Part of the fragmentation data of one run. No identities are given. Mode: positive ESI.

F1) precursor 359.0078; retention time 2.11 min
(243.0002, 56) (247.1751, 132) (269.1003, 41) (296.0477, 74) (297.0286, 416) (298.0212, 87) (299.0138, 560) (312.0999, 175) (313.0489, 999) (315.0529, 135) (340.0222, 117) (341.0275, 588).

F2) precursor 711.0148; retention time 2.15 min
(309.0062, 30) (355.0123, 999) (356.0156, 143) (357.0094, 886) (711.0159, 138).

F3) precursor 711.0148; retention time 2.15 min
(309.1190, 32) (355.0187, 999) (356.0519, 169) (357.0128, 839) (357.9156, 72) (664.0606, 101) (665.0872, 424) (666.1022, 57) (691.7907, 41) (693.2834, 632) (694.2875, 194).

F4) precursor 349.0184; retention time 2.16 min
(261.0178, 206) (304.9712, 999) (331.1663, 74) (340.6797, 35).

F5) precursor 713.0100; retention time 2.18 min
(354.9737, 185) (357.0135, 135) (357.9884, 60) (358.9633, 142) (667.1188, 96) (677.3991, 46) (694.2505, 41) (695.4090, 999) (696.4426, 184).

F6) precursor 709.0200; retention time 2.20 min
(308.9447, 39) (351.1732, 46) (354.9799, 999) (650.4235, 45) (663.0578, 265) (664.1764, 63) (673.3739, 136) (674.4581, 48) (690.4701, 89) (691.2962, 459) (692.3207, 139) (699.9874, 59).

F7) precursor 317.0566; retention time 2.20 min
(253.1684, 31) (255.1447, 38) (271.0813, 999) (272.2333, 47) (289.0021, 706) (289.9110, 39) (298.0593, 35) (299.0832, 829) (300.2346, 84).

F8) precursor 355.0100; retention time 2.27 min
(103.0250, 137) (125.0533, 47) (205.1075, 54) (209.1656, 59) (235.1595, 178) (249.2885, 70) (251.0914, 43) (265.1058, 58) (279.1743, 62) (292.9949, 307) (295.0855, 490) (309.0866, 947) (311.1217, 106) (313.2382, 38) (336.0949, 76) (337.1257, 999) (346.3451, 81) (347.3033, 120).

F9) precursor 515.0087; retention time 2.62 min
(104.9924, 322) (186.9960, 999) (268.9992, 440).

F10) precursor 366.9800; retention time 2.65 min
(104.9924, 266) (120.9665, 635) (123.0412, 39) (186.9127, 101) (186.9960, 497) (202.8867, 481) (202.9699, 999) (203.0293, 73) (220.8985, 48) (253.0811, 42) (268.9149, 44) (284.8900, 406) (284.9735, 71) (307.0928, 31).

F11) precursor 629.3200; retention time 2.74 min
(448.9919, 88) (464.9432, 736) (499.3540, 34) (530.9720, 546) (546.9556, 999) (569.1301, 36) (570.3636, 30) (571.0083, 237) (584.9642, 84).

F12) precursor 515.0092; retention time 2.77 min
(104.9925, 328) (186.9960, 999) (268.9179, 33) (268.9993, 482).

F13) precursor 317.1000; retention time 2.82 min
(136.9194, 110) (171.0710, 32) (213.0179, 68) (218.9433, 999) (229.1284, 102) (234.9026, 566) (257.2224, 56) (259.1708, 35) (271.1276, 33) (273.1609, 46) (285.2153, 36) (298.9975, 167) (300.1659, 53) (317.0972, 739).

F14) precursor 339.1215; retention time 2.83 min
(123.0418, 42) (137.0575, 13) (139.0164, 20) (175.0346, 79) (180.0553, 16) (181.0852, 15) (193.0839, 32) (207.0427, 14) (209.0581, 25) (209.0791, 72) (225.0530, 126) (251.0866, 23) (251.1255, 36) (256.9648, 19) (267.1219, 13) (278.8696, 13) (279.1214, 40) (339.1196, 999).

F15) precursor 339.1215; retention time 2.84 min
(123.0395, 185) (137.0609, 102) (139.0487, 148) (181.0347, 117) (193.1382, 92) (207.1455, 118) (209.0827, 583) (225.0440, 999) (239.1055, 112) (251.1019, 544) (257.0296, 197) (265.1859, 210) (267.1536, 175) (279.1170, 527) (281.2084, 148) (293.1223, 171) (307.2222, 168) (321.1785, 492).

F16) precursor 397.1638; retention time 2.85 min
(123.0421, 56) (137.0367, 51) (137.0577, 26) (139.0160, 38) (180.0549, 35) (193.0842, 29) (207.0999, 31) (209.0580, 29) (209.0789, 100) (223.0743, 26) (225.0530, 73) (233.0499, 23) (237.1113, 28) (267.1206, 73) (283.0955, 176) (309.1115, 35) (309.1692, 34) (397.1602, 999).

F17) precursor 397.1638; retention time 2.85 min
(139.0080, 155) (180.1330, 148) (209.0951, 343) (223.0870, 164) (225.0555, 336) (239.1976, 149) (251.1181, 160) (253.1637, 153) (265.2274, 151) (267.1122, 807) (281.1656, 147) (283.0883, 999) (309.1573, 756) (315.0549, 432) (323.1575, 462) (337.1673, 400) (339.1709, 233) (379.2856, 341).

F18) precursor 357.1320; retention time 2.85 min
(123.0420, 34) (139.0161, 25) (180.0554, 34) (197.0580, 43) (197.0791, 30) (199.0376, 103) (211.0953, 25) (213.0521, 23) (225.0533, 247) (227.0680, 49) (247.0941, 28) (269.0809, 40) (269.1363, 33) (275.1065, 57) (283.0963, 33) (296.9878, 42) (311.0041, 35) (357.1300, 999).

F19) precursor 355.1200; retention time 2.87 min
(139.0600, 207) (153.0533, 214) (181.0663, 165) (197.0832, 287) (209.0590, 519) (223.1383, 211) (225.0455, 999) (239.0670, 216) (241.0798, 206) (267.0928, 993) (273.0582, 260) (281.0998, 481) (283.0566, 204) (295.1011, 467) (297.1422, 250) (309.2034, 208) (323.0143, 167) (337.2447, 658).

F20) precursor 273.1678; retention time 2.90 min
(145.0904, 114) (161.1599, 67) (163.0534, 67) (169.1336, 72) (191.0524, 137) (199.1879, 126) (201.1344, 65) (209.2415, 103) (210.2425, 61) (213.1687, 181) (215.1377, 240) (227.2427, 226) (231.1118, 170) (237.1591, 76) (241.0640, 70) (245.2998, 83) (255.1862, 999) (256.2072, 590).

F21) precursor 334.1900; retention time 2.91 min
(101.0734, 264) (111.1094, 160) (113.1509, 274) (115.0350, 317) (123.1307, 110) (131.0972, 134) (149.1697, 167) (157.1137, 169) (167.1643, 240) (169.1255, 166) (171.1162, 278) (257.2210, 94) (267.1559, 89) (271.2491, 104) (274.3330, 97) (299.1604, 235) (316.3308, 331) (317.1648, 999).

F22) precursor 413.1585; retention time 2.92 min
(181.0907, 132) (209.0949, 180) (223.0414, 429) (225.0445, 307) (253.1437, 196) (267.0989, 209) (281.0020, 181) (283.0966, 999) (299.0858, 140) (313.1572, 307) (325.2252, 413) (339.1417, 447) (353.2509, 245) (355.1431, 135) (394.2599, 131) (395.1978, 632) (396.2566, 147) (404.7904, 345).

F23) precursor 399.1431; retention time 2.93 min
(199.0688, 171) (255.1517, 31) (267.0554, 59) (269.0521, 85) (299.1301, 999) (311.1383, 116) (325.0309, 39) (339.1636, 47) (353.2326, 33) (381.2463, 132).

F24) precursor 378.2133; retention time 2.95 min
(95.0629, 108) (99.0505, 661) (101.1130, 295) (111.0889, 192) (113.0610, 233) (115.0445, 297) (125.1268, 113) (141.1585, 102) (157.1529, 385) (159.1230, 123) (171.1310, 88) (248.1667, 298) (315.0573, 147) (318.1273, 147) (343.0482, 441) (359.3229, 91) (360.2404, 832) (361.1599, 999).

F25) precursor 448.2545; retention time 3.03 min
(97.1214, 119) (99.0564, 148) (109.0225, 115) (113.0640, 126) (115.0308, 161) (123.0905, 134) (125.0700, 87) (156.9805, 179) (169.0705, 224) (318.1136, 271) (371.2237, 184) (385.2073, 111) (403.1950, 93) (413.1135, 465) (429.4714, 106) (430.4020, 313) (431.2436, 999) (448.2599, 149).

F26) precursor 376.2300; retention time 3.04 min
(97.0519, 117) (98.9965, 372) (111.1276, 53) (113.0324, 118) (115.0849, 46) (123.1321, 69) (125.0307, 48) (157.0434, 466) (169.0618, 91) (246.2511, 61) (299.1435, 55) (313.2769, 51) (325.2736, 46) (331.1617, 69) (341.1081, 433) (357.3404, 47) (358.2803, 253) (359.1439, 999).

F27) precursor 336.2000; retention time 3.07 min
(97.0644, 812) (101.0592, 752) (123.0802, 533) (131.0704, 922) (165.0923, 428) (177.1082, 467) (277.1442, 683) (284.3397, 457) (318.1654, 571) (318.2163, 999).

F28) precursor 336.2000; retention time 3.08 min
(97.0523, 184) (99.0951, 121) (101.0669, 132) (111.1299, 82) (113.0773, 100) (115.1301, 151) (123.1499, 94) (131.0856, 125) (222.1339, 93) (245.1511, 78) (247.2094, 79) (276.1596, 163) (277.2669, 340) (290.2556, 110) (291.1765, 81) (301.2490, 202) (318.1969, 999) (319.1715, 501).

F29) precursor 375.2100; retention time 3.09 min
(203.1347, 65) (213.1135, 92) (227.0750, 72) (255.2722, 110) (287.2081, 192) (312.2815, 82) (315.2640, 199) (317.2233, 197) (319.1228, 83) (329.3286, 221) (331.0971, 87) (333.3171, 80) (339.2910, 124) (340.2979, 214) (343.1837, 108) (347.2616, 155) (357.2686, 999) (358.1825, 794).

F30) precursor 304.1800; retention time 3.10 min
(97.0607, 67) (99.0833, 94) (101.1169, 35) (109.1311, 43) (113.1130, 59) (123.0709, 50) (127.1245, 39) (157.0386, 32) (169.1299, 87) (185.2003, 31) (215.2058, 62) (227.1741, 44) (241.2202, 39) (244.2180, 44) (269.2527, 153) (286.2460, 218) (287.1507, 999).

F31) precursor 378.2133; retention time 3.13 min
(97.0380, 334) (98.9948, 681) (101.1189, 181) (111.1191, 234) (113.0536, 304) (115.0996, 345) (123.1019, 237) (139.1325, 155) (141.1654, 246) (157.0645, 538) (248.0851, 228) (301.0850, 169) (315.2333, 156) (318.2784, 228) (326.9614, 156) (343.1883, 333) (360.2686, 999) (361.1464, 881).

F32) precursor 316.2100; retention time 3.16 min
(176.1135, 145) (184.1609, 50) (216.1145, 999) (239.2000, 52) (256.3205, 52) (257.1798, 103) (260.2768, 63) (281.1428, 57) (298.2303, 98) (299.1378, 431).

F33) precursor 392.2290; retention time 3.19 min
(97.0939, 195) (99.0788, 212) (111.0857, 116) (113.1242, 327) (115.0341, 140) (123.0426, 128) (127.0689, 113) (149.1148, 100) (157.1239, 235) (167.1826, 83) (329.1982, 100) (332.2112, 135) (337.1833, 87) (341.2605, 128) (357.1908, 312) (373.3557, 172) (374.3421, 515) (375.2383, 999).

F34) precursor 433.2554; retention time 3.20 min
(97.0454, 105) (99.0494, 136) (113.0084, 108) (123.0186, 129) (141.0943, 90) (157.0961, 158) (169.1293, 106) (215.1145, 84) (304.1413, 132) (357.0988, 107) (371.2463, 103) (374.1582, 123) (389.2548, 76) (399.1587, 358) (415.3781, 197) (416.4080, 375) (417.2327, 999) (433.2491, 620).

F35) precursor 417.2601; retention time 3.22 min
(99.1125, 95) (109.0626, 63) (111.0171, 49) (113.0544, 63) (123.1403, 79) (153.0311, 48) (157.1269, 105) (171.1276, 45) (296.3217, 95) (297.2522, 172) (341.2596, 152) (355.1949, 95) (358.1346, 52) (372.3286, 58) (373.2264, 97) (383.1706, 282) (400.1251, 211) (401.1674, 999).

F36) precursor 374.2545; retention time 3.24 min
(113.0599, 360) (146.1179, 760) (374.2545, 999).

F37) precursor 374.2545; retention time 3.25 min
(86.0826, 586) (113.0231, 237) (123.0877, 33) (146.0733, 999) (169.1617, 34) (297.1336, 89) (311.2250, 65) (329.2796, 78) (339.2042, 122) (355.3590, 40) (356.3050, 257) (357.1757, 725).

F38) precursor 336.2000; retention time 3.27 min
(97.1245, 167) (113.1411, 108) (115.1554, 198) (123.0802, 160) (131.1224, 168) (157.1083, 103) (248.2620, 135) (276.2267, 194) (277.2480, 199) (278.2564, 97) (285.3011, 116) (290.2232, 170) (291.1591, 91) (294.3088, 124) (300.3382, 166) (301.1654, 133) (318.2767, 999) (319.3243, 651).

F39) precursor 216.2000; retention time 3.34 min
(96.0926, 32) (100.0821, 999) (104.1371, 109) (116.0749, 31) (124.0734, 71) (125.1544, 48) (156.1139, 83) (157.1791, 36) (158.1042, 73) (173.1812, 80) (174.2200, 74) (175.0998, 125) (198.2008, 995) (211.1804, 36).

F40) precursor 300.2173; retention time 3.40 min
(146.1181, 53) (300.2146, 999).

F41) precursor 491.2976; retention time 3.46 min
(111.0328, 127) (113.0766, 109) (123.1153, 173) (157.0371, 142) (362.2763, 312) (392.7199, 183) (399.7773, 252) (404.3041, 78) (415.3016, 75) (429.2782, 87) (432.2859, 244) (439.2651, 94) (456.3536, 75) (457.1850, 281) (473.4336, 155) (474.4558, 999) (475.2510, 752) (483.7523, 216).

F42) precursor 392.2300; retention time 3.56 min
(99.0851, 242) (101.1056, 99) (111.1472, 118) (113.0951, 251) (115.1255, 117) (123.0700, 101) (127.1633, 87) (149.1348, 113) (157.0956, 231) (262.1886, 93) (329.2224, 173) (332.2044, 100) (341.3032, 80) (357.2740, 331) (373.3409, 153) (374.3878, 710) (375.2051, 999) (384.2220, 93).

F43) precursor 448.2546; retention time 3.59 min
(97.0592, 103) (99.0405, 123) (109.0659, 113) (113.0934, 102) (115.0496, 137) (123.0426, 120) (157.0190, 164) (169.1077, 173) (318.2231, 288) (355.7338, 146) (371.2210, 121) (385.1395, 110) (403.2977, 109) (413.2165, 331) (429.3566, 130) (430.3388, 330) (431.2251, 999) (448.2613, 134).

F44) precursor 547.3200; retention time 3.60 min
(357.2026, 78) (417.2166, 427) (418.3273, 102) (449.1574, 91) (459.3398, 149) (484.4611, 96) (485.4221, 117) (487.2362, 202) (489.3139, 109) (503.3616, 156) (511.3523, 86) (512.3185, 174) (515.4104, 84) (528.4833, 284) (529.4362, 999) (530.3139, 477) (538.3062, 78) (540.9623, 172).

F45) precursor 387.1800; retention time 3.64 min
(97.0263, 43) (105.0514, 999) (118.9927, 74) (127.0107, 153) (145.0020, 37) (233.0518, 42) (245.1270, 41) (255.1400, 32) (263.0464, 139) (265.0923, 87) (281.0875, 425) (369.2198, 102) (370.2398, 31).

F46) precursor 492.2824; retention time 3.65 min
(97.0648, 959) (99.0441, 710) (103.0385, 413) (113.8873, 332) (115.0759, 522) (123.0807, 931) (131.0704, 416) (133.0867, 999) (177.1133, 404) (193.0838, 492) (223.0961, 472) (281.1375, 387) (307.1493, 456) (348.7093, 357) (363.1761, 454) (368.4475, 407) (405.1914, 390) (474.4677, 988).

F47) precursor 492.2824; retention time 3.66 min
(305.1776, 96) (319.1493, 106) (363.2346, 246) (379.1685, 121) (393.2191, 134) (400.0955, 238) (405.2124, 185) (421.7299, 88) (431.2717, 169) (433.3260, 381) (435.2914, 197) (447.1973, 107) (449.2525, 124) (458.3182, 130) (474.5020, 490) (475.3261, 999) (476.1741, 254) (484.7752, 432).

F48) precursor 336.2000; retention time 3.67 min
(97.0771, 72) (99.1081, 61) (101.0972, 59) (113.0535, 49) (115.0554, 88) (123.1323, 136) (157.1850, 51) (178.1636, 57) (215.2190, 281) (222.2080, 70) (248.2473, 70) (276.1674, 111) (278.2021, 55) (292.3036, 67) (294.3138, 56) (301.1125, 150) (318.2133, 999) (319.2542, 553).

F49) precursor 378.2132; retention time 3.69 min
(97.1060, 562) (99.0658, 542) (101.1006, 469) (111.1214, 356) (113.1003, 618) (115.0911, 625) (123.0896, 342) (141.0440, 330) (142.1848, 226) (157.1199, 614) (231.2158, 208) (248.2308, 498) (311.2707, 155) (318.2399, 251) (343.3011, 232) (359.3160, 229) (360.2531, 999) (361.2701, 992).

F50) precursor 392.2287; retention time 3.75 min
(97.1177, 259) (99.0144, 335) (111.0970, 153) (113.0503, 339) (115.0583, 212) (123.1129, 129) (125.0418, 102) (127.1361, 132) (149.0339, 120) (157.1074, 313) (262.2128, 107) (329.3012, 187) (332.2722, 110) (356.3255, 125) (357.1861, 388) (373.3074, 118) (374.3115, 696) (375.1857, 999).

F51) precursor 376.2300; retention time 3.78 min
(99.0307, 390) (111.0962, 55) (115.0850, 92) (123.1152, 70) (125.1567, 45) (141.1001, 61) (157.0544, 529) (169.2090, 79) (171.1101, 47) (215.1099, 44) (246.2568, 48) (299.2213, 89) (313.0537, 85) (316.2489, 61) (331.3358, 53) (341.2379, 354) (358.3503, 224) (359.1889, 999).

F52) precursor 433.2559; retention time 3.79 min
(97.0941, 107) (98.9984, 166) (111.1340, 109) (113.0301, 143) (115.0796, 109) (123.0730, 151) (157.0711, 151) (169.1355, 77) (304.2578, 79) (355.6925, 134) (357.1460, 89) (371.1200, 115) (383.2461, 80) (399.1797, 330) (415.3716, 115) (416.3639, 360) (417.2302, 999) (425.7953, 166).

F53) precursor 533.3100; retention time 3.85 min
(403.3139, 316) (435.1128, 170) (445.1692, 212) (457.3033, 96) (473.2970, 414) (474.6696, 95) (475.4251, 175) (486.7909, 102) (487.3966, 106) (488.4412, 153) (489.4983, 127) (497.3970, 150) (498.3275, 261) (501.3823, 97) (514.7708, 193) (515.4541, 999) (516.3351, 441) (524.8956, 667).

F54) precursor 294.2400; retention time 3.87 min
(170.1188, 113) (210.1720, 33) (241.1772, 38) (259.1913, 137) (276.3013, 354) (277.2068, 999).

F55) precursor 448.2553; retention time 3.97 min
(97.0876, 98) (99.0463, 127) (113.0967, 110) (115.0690, 141) (123.1538, 102) (157.0895, 135) (169.0531, 208) (318.1928, 285) (355.6750, 136) (371.1733, 143) (385.2695, 115) (392.0912, 837) (403.0845, 180) (413.2203, 317) (429.3979, 109) (430.3629, 282) (431.2195, 999) (448.2610, 194).

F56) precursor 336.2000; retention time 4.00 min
(97.0727, 97) (101.1382, 80) (115.1423, 100) (201.2228, 64) (218.1926, 70) (222.2451, 121) (224.2403, 87) (248.2659, 85) (276.2024, 142) (278.3170, 134) (285.1838, 79) (290.2909, 139) (294.3155, 112) (300.2982, 135) (308.2568, 77) (317.2849, 89) (318.2558, 999) (319.2527, 594).

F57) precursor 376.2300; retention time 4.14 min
(99.0353, 341) (109.1271, 54) (111.0532, 52) (112.9930, 104) (115.1018, 60) (123.0188, 68) (132.1166, 338) (133.1437, 124) (141.1284, 55) (157.0371, 502) (169.0994, 68) (299.1349, 79) (313.0926, 47) (316.2471, 43) (320.1203, 89) (341.1270, 400) (358.3665, 251) (359.1545, 999).

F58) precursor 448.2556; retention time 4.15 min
(97.0576, 53) (99.0575, 61) (109.0853, 34) (113.1101, 59) (115.1123, 66) (157.1155, 61) (169.1393, 98) (204.0759, 33) (318.2416, 120) (355.7500, 201) (371.3127, 37) (391.0678, 93) (392.1526, 999) (403.3133, 37) (413.2636, 113) (429.5215, 54) (430.4715, 180) (431.2666, 313).

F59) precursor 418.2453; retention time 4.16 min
(123.1464, 84) (237.2165, 59) (275.1934, 55) (279.1162, 54) (301.2485, 66) (305.3633, 69) (333.7971, 104) (343.3543, 72) (345.2415, 88) (357.4112, 63) (359.3116, 245) (361.1882, 116) (373.3804, 130) (375.3139, 71) (383.2288, 152) (384.2261, 126) (401.2365, 999) (402.2036, 715).

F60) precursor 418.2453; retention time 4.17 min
(97.1050, 55) (99.1374, 113) (109.0786, 32) (111.1118, 53) (113.0498, 40) (123.0649, 72) (157.1208, 96) (169.1601, 46) (288.2588, 30) (341.1891, 87) (355.2589, 54) (358.3288, 54) (373.2746, 59) (383.1934, 269) (399.3213, 40) (400.4428, 211) (401.2324, 999).

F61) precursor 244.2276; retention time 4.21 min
(100.0865, 794) (104.1346, 48) (167.2191, 203) (169.0569, 33) (185.1453, 40) (199.2233, 70) (202.1220, 34) (209.1571, 112) (216.0774, 39) (226.2603, 708) (227.2134, 826) (244.2314, 999).

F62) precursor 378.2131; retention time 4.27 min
(97.0830, 581) (99.1189, 780) (109.1272, 210) (113.0458, 625) (115.1512, 387) (123.1324, 240) (131.0771, 155) (141.1410, 368) (157.0907, 632) (159.1418, 179) (171.1893, 165) (248.1888, 388) (318.1723, 291) (342.2013, 162) (343.2719, 242) (359.3087, 152) (360.3869, 832) (361.1762, 999).

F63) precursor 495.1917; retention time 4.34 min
(369.2354, 110) (439.1494, 999).

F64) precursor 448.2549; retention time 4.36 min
(97.1062, 64) (99.0312, 76) (109.0745, 69) (113.1323, 56) (115.1275, 83) (123.0264, 65) (157.0241, 68) (169.0642, 136) (318.1466, 161) (355.6668, 596) (371.1230, 83) (391.1091, 329) (392.1188, 999) (403.2770, 67) (413.2032, 149) (429.2997, 91) (430.4203, 259) (431.2264, 502).

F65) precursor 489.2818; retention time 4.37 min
(359.1800, 137) (369.2024, 57) (389.2910, 69) (401.2805, 123) (417.4298, 103) (426.2597, 62) (427.4141, 60) (429.2693, 197) (431.2955, 124) (433.2888, 184) (443.2000, 89) (444.3366, 58) (445.3674, 111) (453.3270, 132) (454.3015, 155) (471.1819, 999) (472.3015, 620) (480.8100, 569).

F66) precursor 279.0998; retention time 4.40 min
(109.1309, 57) (123.1080, 68) (149.1961, 47) (151.1361, 68) (165.1032, 56) (177.1633, 41) (191.2082, 77) (205.2088, 60) (209.1591, 41) (219.1279, 118) (221.0950, 80) (223.1604, 48) (233.1797, 93) (237.1562, 99) (243.2003, 208) (251.1709, 55) (261.1506, 999) (262.2086, 57).

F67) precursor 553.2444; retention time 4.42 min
(251.0668, 31) (309.2153, 35) (323.1514, 34) (423.2214, 66) (439.1782, 39) (465.2677, 47) (466.4834, 71) (480.9681, 120) (493.1447, 94) (495.1837, 563) (506.4393, 64) (534.4371, 40) (535.3657, 167) (544.1060, 999) (544.9093, 133).

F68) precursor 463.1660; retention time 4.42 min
(147.1174, 31) (275.0090, 287) (351.0406, 301) (407.1031, 999) (463.1644, 281).

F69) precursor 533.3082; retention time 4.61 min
(343.3230, 106) (403.3571, 199) (431.2858, 123) (432.3185, 89) (445.3594, 110) (456.3257, 77) (471.3471, 154) (473.3125, 352) (475.3066, 199) (486.8330, 82) (487.5199, 168) (488.3785, 260) (497.4890, 112) (498.3355, 247) (514.8006, 159) (515.4438, 999) (516.3540, 578) (524.8813, 802).

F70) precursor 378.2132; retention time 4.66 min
(85.1224, 199) (97.0359, 425) (99.1357, 612) (111.0872, 357) (113.1537, 366) (115.1517, 434) (123.1258, 309) (153.1588, 114) (155.0848, 143) (157.1922, 432) (195.1899, 116) (248.2626, 285) (318.2685, 151) (332.1720, 114) (343.2664, 337) (359.3028, 194) (360.3204, 999) (361.2888, 640).

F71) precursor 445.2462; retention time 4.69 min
(255.1863, 111) (313.1482, 157) (341.1579, 66) (357.3665, 91) (381.2422, 109) (382.3153, 121) (385.3317, 206) (387.3376, 76) (399.3163, 141) (400.2723, 71) (401.2619, 85) (409.3259, 159) (410.3159, 108) (426.6583, 167) (427.3405, 999) (428.3329, 548) (429.1364, 348) (436.7168, 334).

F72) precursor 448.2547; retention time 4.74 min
(97.1080, 57) (99.1159, 69) (109.0724, 53) (113.0411, 50) (115.0513, 53) (123.1645, 47) (141.0383, 49) (157.0800, 61) (169.0794, 113) (318.1965, 131) (347.2270, 73) (355.7732, 999) (391.2474, 56) (403.2411, 81) (413.2331, 155) (429.2888, 106) (430.3248, 211) (431.2501, 458).

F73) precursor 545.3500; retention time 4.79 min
(415.3263, 42) (444.9515, 96) (451.4796, 50) (457.4300, 78) (465.9203, 45) (472.7406, 77) (478.3631, 999) (479.1436, 77) (483.0130, 234) (485.2735, 83) (486.4364, 47) (495.3098, 50) (499.3665, 41) (509.4257, 42) (510.4485, 69) (526.4908, 47) (527.3995, 237) (528.3674, 184).

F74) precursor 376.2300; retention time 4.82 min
(97.0828, 155) (99.0182, 402) (111.1472, 90) (113.0728, 77) (115.0481, 68) (123.0708, 87) (141.0977, 75) (157.0384, 619) (169.0577, 119) (299.2203, 82) (313.1165, 63) (319.1471, 111) (320.0888, 263) (331.1532, 59) (341.1591, 397) (357.3184, 68) (358.3566, 277) (359.1584, 999).

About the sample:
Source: Homo sapiens
Instrument: LTQ Velos ETD
Preparation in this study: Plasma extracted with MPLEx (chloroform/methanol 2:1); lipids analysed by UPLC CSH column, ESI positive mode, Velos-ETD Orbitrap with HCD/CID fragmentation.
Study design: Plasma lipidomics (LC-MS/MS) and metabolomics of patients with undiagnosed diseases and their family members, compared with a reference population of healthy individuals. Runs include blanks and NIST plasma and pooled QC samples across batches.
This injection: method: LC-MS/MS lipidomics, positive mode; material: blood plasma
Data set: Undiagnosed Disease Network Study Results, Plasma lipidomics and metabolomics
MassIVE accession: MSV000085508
